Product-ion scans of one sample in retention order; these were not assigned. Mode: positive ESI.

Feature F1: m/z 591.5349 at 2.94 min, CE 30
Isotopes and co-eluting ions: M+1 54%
#1 204.5546 732
#2 173.4600 766
#3 109.0214 718
#4 95.0861 999
#5 74.4950 700
#6 74.4356 689
#7 73.1461 733

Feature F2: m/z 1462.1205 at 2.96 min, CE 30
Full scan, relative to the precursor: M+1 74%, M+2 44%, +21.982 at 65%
#1 1063.2578 107
#2 571.4613 93
#3 237.1310 82
#4 184.0732 999
#5 157.8372 96
#6 119.1173 86

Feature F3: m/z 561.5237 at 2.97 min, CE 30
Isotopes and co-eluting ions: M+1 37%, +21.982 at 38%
#1 308.5999 600
#2 249.2961 446
#3 138.6396 439
#4 122.5168 486
#5 108.6935 486
#6 95.0859 999
#7 55.0549 398
#8 50.6801 320
#9 50.6466 357
#10 50.3983 360

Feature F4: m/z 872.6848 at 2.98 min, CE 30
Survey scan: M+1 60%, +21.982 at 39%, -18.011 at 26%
#1 184.0734 999
#2 125.0001 51
#3 92.1038 118
#4 86.0972 34

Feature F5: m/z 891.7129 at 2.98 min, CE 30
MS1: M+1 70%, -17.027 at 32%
#1 184.0735 999
#2 92.1054 150
#3 92.0991 52
#4 86.0973 41

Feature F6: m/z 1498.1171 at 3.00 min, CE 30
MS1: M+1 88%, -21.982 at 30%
#1 1496.1010 365
#2 903.2976 384
#3 605.5421 702
#4 184.0734 999
#5 136.1816 284

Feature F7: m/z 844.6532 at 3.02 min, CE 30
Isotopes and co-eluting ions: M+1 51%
#1 184.0736 999
#2 86.0971 48

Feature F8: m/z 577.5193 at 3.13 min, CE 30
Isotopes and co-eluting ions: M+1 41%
#1 577.5186 913
#2 405.2936 142
#3 265.2731 221
#4 264.2689 292
#5 237.2423 234
#6 236.2371 140
#7 217.1397 119
#8 135.1174 156
#9 123.1176 289
#10 121.1016 269
#11 109.1016 558
#12 97.1017 494
#13 95.0861 999
#14 92.1063 215
#15 92.1009 278
#16 85.1016 473
#17 83.0863 774
#18 81.0705 700
#19 71.0864 610
#20 69.0708 578
#21 68.0844 102
#22 67.0550 427
#23 59.0612 318
#24 57.0708 678
#25 55.0552 188

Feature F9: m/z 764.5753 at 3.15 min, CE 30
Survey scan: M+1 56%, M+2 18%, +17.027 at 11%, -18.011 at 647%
#1 186.0786 39
#2 185.0768 61
#3 184.0734 236
#4 102.1283 999
#5 60.0817 49

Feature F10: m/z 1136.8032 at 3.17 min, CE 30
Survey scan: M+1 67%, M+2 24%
#1 632.6313 217
#2 591.9390 83
#3 544.4261 78
#4 419.6689 79
#5 282.2811 120
#6 264.2692 999
#7 252.2684 121
#8 232.8863 85
#9 216.2265 77
#10 92.1057 231

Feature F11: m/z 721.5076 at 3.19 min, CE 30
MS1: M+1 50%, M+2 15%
#1 185.0763 48
#2 184.0735 230
#3 92.1044 87
#4 59.0613 999

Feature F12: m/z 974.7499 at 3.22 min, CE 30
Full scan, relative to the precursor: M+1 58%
#1 957.3397 41
#2 632.6348 87
#3 472.1456 44
#4 313.9262 37
#5 282.2783 115
#6 264.2968 50
#7 264.2689 999
#8 252.2689 103
#9 150.8649 44
#10 92.1065 48
#11 92.1014 107
#12 74.0834 32

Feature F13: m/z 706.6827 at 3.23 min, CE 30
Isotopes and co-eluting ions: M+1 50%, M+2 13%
#1 484.5570 32
#2 410.1569 39
#3 262.0878 31
#4 250.1225 31
#5 184.0735 368
#6 92.1043 221
#7 88.1128 34
#8 59.0613 999

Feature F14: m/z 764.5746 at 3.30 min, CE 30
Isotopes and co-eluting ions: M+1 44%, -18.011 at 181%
#1 753.2067 41
#2 442.1127 34
#3 409.8222 36
#4 298.1323 34
#5 264.9727 36
#6 184.0741 36
#7 118.9039 40
#8 102.1283 999
#9 92.1052 67
#10 92.0999 36
#11 88.1125 40
#12 60.0819 46

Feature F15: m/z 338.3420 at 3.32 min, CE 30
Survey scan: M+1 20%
#1 338.3395 575
#2 277.0717 310
#3 185.1970 285
#4 151.9662 287
#5 135.1166 442
#6 121.1018 347
#7 100.0759 309
#8 97.1017 985
#9 95.0864 496
#10 92.1032 999
#11 83.0863 682
#12 81.0705 381
#13 71.0863 422
#14 69.0705 397
#15 57.0708 469

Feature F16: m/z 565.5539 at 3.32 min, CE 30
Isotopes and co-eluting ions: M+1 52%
#1 282.2793 919
#2 85.1019 697
#3 71.0864 999
#4 59.0612 565
#5 57.0708 991
#6 52.0642 277

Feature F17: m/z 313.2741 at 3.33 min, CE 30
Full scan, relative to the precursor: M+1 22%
#1 313.2736 999
#2 257.2466 180
#3 149.0235 84
#4 137.1329 61
#5 123.1318 58
#6 123.1171 102
#7 109.1016 238
#8 103.0759 78
#9 97.1018 141
#10 95.0862 527
#11 92.1065 66
#12 92.1014 188
#13 91.0547 176
#14 85.1021 466
#15 83.0863 202
#16 81.0707 266
#17 71.0864 712
#18 69.0707 262
#19 67.0551 91
#20 65.8942 56
#21 57.0708 738
#22 57.0345 318
#23 55.0550 47

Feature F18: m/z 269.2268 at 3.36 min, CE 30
#1 269.2255 999
#2 202.0603 211
#3 191.1071 225
#4 189.2220 203
#5 149.1331 235
#6 135.1168 299
#7 123.1167 274
#8 123.0808 333
#9 121.1015 489
#10 119.0858 254
#11 109.1011 409
#12 107.0859 300
#13 104.9927 603
#14 95.0863 725
#15 93.0707 480
#16 92.1010 638
#17 83.0862 260
#18 81.0707 457
#19 69.0707 335

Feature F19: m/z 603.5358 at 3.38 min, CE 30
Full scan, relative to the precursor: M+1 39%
#1 603.5331 785
#2 574.2328 359
#3 404.4489 300
#4 357.1305 329
#5 310.0300 369
#6 287.9710 324
#7 265.2528 380
#8 124.0425 285
#9 123.1172 392
#10 121.1019 610
#11 116.8418 282
#12 109.1015 530
#13 97.1018 617
#14 95.0863 999
#15 92.1055 540
#16 88.1128 360
#17 88.0632 275
#18 83.0863 673
#19 81.0707 945
#20 69.0706 959
#21 67.0552 599
#22 59.0612 569
#23 55.0552 335

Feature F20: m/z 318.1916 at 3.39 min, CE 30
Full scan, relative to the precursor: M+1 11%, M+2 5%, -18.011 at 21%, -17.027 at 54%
#1 101.0592 566
#2 99.0443 614
#3 97.0653 999
#4 96.9508 419
#5 56.9197 402

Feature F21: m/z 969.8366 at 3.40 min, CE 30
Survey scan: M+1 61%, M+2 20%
#1 856.4366 40
#2 744.1810 42
#3 489.0277 38
#4 463.2722 42
#5 297.7518 38
#6 271.8831 41
#7 184.0735 999
#8 125.0003 50
#9 110.0536 33
#10 94.0207 32
#11 89.9359 32
#12 86.0972 89

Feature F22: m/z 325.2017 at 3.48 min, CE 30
#1 283.0008 999
#2 277.2857 875
#3 78.1089 662
#4 67.0996 635

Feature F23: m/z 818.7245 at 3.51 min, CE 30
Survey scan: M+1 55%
#1 549.4833 816
#2 400.0354 507
#3 305.1149 515
#4 265.0695 466
#5 184.0736 917
#6 121.9448 515
#7 109.1018 783
#8 97.1018 485
#9 95.0863 895
#10 92.1053 999
#11 89.9669 436
#12 88.1127 441
#13 83.0864 693
#14 81.0707 559
#15 69.0707 407
#16 67.0550 483
#17 66.9336 387
#18 57.0710 391

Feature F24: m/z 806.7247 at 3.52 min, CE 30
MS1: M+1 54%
#1 613.9661 426
#2 531.8665 394
#3 449.8279 404
#4 415.2365 405
#5 412.4508 422
#6 255.3117 357
#7 184.0742 593
#8 174.1272 396
#9 164.0885 391
#10 139.0598 351
#11 134.8857 341
#12 109.1020 406
#13 92.1056 999
#14 92.0997 750
#15 81.0709 420
#16 80.0190 377
#17 71.0863 415
#18 57.0708 434

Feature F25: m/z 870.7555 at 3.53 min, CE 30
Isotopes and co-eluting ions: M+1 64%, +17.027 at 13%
#1 549.4822 792
#2 224.9585 490
#3 184.0737 614
#4 95.0861 827
#5 92.1011 580
#6 85.1021 816
#7 83.0862 602
#8 81.0708 999
#9 71.0863 898
#10 63.9075 386

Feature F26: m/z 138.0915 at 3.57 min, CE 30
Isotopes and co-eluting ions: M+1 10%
#1 138.0914 999
#2 96.0812 9

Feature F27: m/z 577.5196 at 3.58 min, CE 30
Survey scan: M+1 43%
#1 577.5187 915
#2 137.1328 172
#3 135.1168 504
#4 124.8942 158
#5 123.1169 285
#6 121.1015 304
#7 111.1173 185
#8 109.1011 464
#9 97.1017 636
#10 95.0862 999
#11 92.1014 499
#12 88.1129 176
#13 85.1017 504
#14 83.0864 764
#15 81.0707 807
#16 71.0864 753
#17 69.0708 566
#18 67.0551 367
#19 57.9444 132
#20 57.0708 695

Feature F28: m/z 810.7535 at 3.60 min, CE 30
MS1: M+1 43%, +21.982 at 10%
#1 565.5099 467
#2 537.4894 734
#3 209.7540 337
#4 184.0737 967
#5 138.8314 412
#6 133.0447 334
#7 117.1116 395
#8 95.0861 863
#9 95.0141 323
#10 92.1050 999
#11 81.0706 333
#12 71.0863 720
#13 58.0502 377
#14 57.0708 648

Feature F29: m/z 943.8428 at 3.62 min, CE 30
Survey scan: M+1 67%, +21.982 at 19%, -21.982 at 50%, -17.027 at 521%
#1 729.8037 484
#2 680.7391 483
#3 92.1060 902
#4 92.1000 999

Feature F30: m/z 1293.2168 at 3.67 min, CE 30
#1 1160.3945 402
#2 836.8798 444
#3 616.4224 386
#4 465.4872 442
#5 370.3352 383
#6 369.3503 999
#7 179.9219 388
#8 153.0970 366
#9 127.8694 348
#10 92.1055 410
#11 92.1007 421

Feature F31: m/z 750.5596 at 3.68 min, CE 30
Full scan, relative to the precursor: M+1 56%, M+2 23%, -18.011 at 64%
#1 663.8326 56
#2 279.2758 45
#3 92.1027 191
#4 88.1127 999
#5 68.0587 46
#6 57.9994 37

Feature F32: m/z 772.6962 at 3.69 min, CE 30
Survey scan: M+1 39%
#1 369.3556 308
#2 184.0737 999
#3 130.1012 221
#4 95.0861 310

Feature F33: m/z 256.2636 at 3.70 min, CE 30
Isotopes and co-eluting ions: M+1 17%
#1 256.2633 999
#2 199.8106 86
#3 128.1510 92
#4 114.0079 82
#5 98.0910 93
#6 88.0764 125
#7 79.0499 100
#8 64.9817 90

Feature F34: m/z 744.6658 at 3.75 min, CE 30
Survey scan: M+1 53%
#1 603.5327 592
#2 369.3507 999
#3 186.9959 321
#4 184.0730 833
#5 161.1330 400
#6 135.1183 371
#7 123.1175 349
#8 95.0856 341
#9 92.1026 549
#10 83.0864 443
#11 77.0652 320
#12 68.9944 294
#13 67.0553 310

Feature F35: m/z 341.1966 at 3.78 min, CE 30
#1 216.0834 666
#2 191.1780 697
#3 173.0967 999
#4 151.1099 690
#5 115.0763 603
#6 109.1013 690
#7 109.0650 763
#8 97.8681 668
#9 97.0654 846
#10 95.0862 983
#11 83.0863 660
#12 57.0707 947
#13 51.0752 467

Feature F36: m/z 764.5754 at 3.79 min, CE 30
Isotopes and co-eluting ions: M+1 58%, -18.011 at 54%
#1 424.0723 45
#2 307.8862 43
#3 231.8484 51
#4 127.1223 38
#5 107.1286 40
#6 102.1283 999
#7 92.1066 46
#8 92.1014 93
#9 60.0814 38

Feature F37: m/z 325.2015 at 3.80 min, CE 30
#1 282.9911 840
#2 261.2198 396
#3 221.7741 428
#4 123.0811 999
#5 80.9342 398

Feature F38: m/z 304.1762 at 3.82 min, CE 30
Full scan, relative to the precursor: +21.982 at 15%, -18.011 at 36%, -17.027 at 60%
#1 269.0513 898
#2 241.7544 898
#3 234.8198 996
#4 152.0389 869
#5 101.0603 999

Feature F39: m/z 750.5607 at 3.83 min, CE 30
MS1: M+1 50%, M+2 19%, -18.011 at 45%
#1 224.8349 50
#2 178.0468 41
#3 171.1810 54
#4 109.0173 43
#5 92.1044 52
#6 88.1127 999

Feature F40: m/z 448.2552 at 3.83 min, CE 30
#1 209.1180 553
#2 129.0997 345
#3 97.0657 394
#4 88.1128 999
#5 60.9294 329

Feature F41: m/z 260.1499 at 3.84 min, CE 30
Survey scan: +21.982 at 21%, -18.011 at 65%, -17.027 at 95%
#1 210.8536 776
#2 129.9730 663
#3 116.1076 649
#4 109.0648 722
#5 92.1047 999

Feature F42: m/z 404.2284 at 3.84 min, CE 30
#1 395.1939 343
#2 283.0013 465
#3 259.3172 295
#4 88.1127 999
#5 60.0323 261

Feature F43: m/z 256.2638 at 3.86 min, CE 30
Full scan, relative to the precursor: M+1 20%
#1 256.2633 999
#2 249.3440 119
#3 89.2949 102
#4 75.2813 111
#5 65.8460 128
#6 54.1992 86

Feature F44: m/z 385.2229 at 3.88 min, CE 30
#1 222.1477 915
#2 203.9645 907
#3 102.1289 999
#4 61.9002 743

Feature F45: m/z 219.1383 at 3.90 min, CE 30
#1 219.1374 914
#2 209.0157 441
#3 177.1268 593
#4 177.0911 573
#5 159.1163 999
#6 116.9862 471
#7 98.9759 716
#8 92.1053 582

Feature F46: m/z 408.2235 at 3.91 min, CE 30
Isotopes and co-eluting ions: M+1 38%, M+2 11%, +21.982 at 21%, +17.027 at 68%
#1 250.3827 999
#2 127.3379 873
#3 99.8144 908
#4 74.1995 816
#5 71.5453 935
#6 68.7370 799
#7 58.2730 770
#8 55.4193 988

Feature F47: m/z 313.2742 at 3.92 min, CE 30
#1 313.2714 515
#2 251.0943 376
#3 185.0966 570
#4 169.0855 571
#5 137.0970 450
#6 123.1172 634
#7 123.0815 420
#8 109.1018 975
#9 97.0653 352
#10 95.0861 405
#11 92.1018 576
#12 91.0549 999
#13 71.0864 460
#14 57.0709 351

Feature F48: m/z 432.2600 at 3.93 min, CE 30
#1 241.8171 276
#2 92.1053 340
#3 88.1129 999
#4 64.0609 263

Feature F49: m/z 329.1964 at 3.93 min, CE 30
#1 256.4523 579
#2 164.4273 511
#3 102.1284 769
#4 99.5075 441
#5 98.9849 755
#6 92.1012 999
#7 61.7287 453
#8 55.5486 433
#9 51.0839 449

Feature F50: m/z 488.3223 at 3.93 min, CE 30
#1 474.5294 240
#2 282.9925 295
#3 278.1270 243
#4 88.1128 999
#5 61.0549 200

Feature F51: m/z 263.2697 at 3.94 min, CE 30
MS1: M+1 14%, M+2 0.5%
#1 146.1538 98
#2 132.1386 999
#3 92.1056 32
#4 86.0971 32

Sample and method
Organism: Homo sapiens
MS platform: Thermo Q Exactive Orbitrap
Method: positive ion mode, C18 reversed phase
Strain: A375
Extract: methanol
Material: melanoma cells
Sample: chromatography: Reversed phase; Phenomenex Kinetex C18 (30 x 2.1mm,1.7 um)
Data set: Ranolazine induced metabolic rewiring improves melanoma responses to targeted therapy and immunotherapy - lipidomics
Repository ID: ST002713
